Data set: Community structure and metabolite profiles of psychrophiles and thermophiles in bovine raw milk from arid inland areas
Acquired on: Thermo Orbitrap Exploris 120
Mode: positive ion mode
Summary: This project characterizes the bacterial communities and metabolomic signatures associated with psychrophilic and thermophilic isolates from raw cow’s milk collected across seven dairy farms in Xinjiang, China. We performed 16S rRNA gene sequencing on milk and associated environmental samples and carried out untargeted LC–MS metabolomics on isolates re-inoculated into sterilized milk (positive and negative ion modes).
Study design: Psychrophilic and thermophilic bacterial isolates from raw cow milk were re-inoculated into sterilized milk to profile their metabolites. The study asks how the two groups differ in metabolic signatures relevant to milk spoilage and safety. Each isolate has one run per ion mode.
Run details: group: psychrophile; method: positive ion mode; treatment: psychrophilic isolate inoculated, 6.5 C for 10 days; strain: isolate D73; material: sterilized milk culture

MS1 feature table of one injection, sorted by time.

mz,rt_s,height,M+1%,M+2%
392.3412,414,2.1e5,-,-
181.9886,414,1.8e5,-,-
890.6378,414,1.8e5,-,-
539.1297,414,1.7e5,-,-
667.5117,414,1.6e5,-,-
137.9878,414,1.5e5,-,-
153.0912,415,3.2e5,-,-
902.5510,415,1.9e5,-,-
330.3010,415,2.4e5,-,-
766.5327,415,3.1e5,-,-
286.2746,415,2.0e5,-,-
137.1075,415,1.7e5,-,-
842.6204,415,1.6e5,-,-
281.2479,415,1.6e5,-,-
781.9643,416,2.6e5,-,-
279.2323,416,2.1e5,-,-
155.9940,416,1.7e5,-,-
920.7398,416,1.5e5,-,-
655.6448,416,1.3e5,-,-
123.0919,416,1.9e5,-,-
424.4523,416,1.8e5,-,-
728.4645,416,1.6e5,-,-
145.9858,416,1.5e5,-,-
843.6127,416,3.9e5,-,-
847.0164,416,3.9e5,-,-
601.5198,416,2.6e5,-,-
889.4611,416,2.5e5,-,-
572.4541,416,2.5e5,-,-
262.1807,416,1.7e5,-,-
424.2783,416,1.7e5,-,-
600.5721,416,1.6e5,-,-
683.4345,417,3.9e5,43,-
707.2872,417,3.8e5,39,-
101.0627,417,3.4e5,-,-
953.5421,417,3.1e5,-,-
947.7457,417,3.0e5,-,-
694.4513,417,2.9e5,-,-
600.4689,417,2.8e5,-,-
595.9216,417,2.7e5,-,-
552.4327,417,2.3e5,-,-
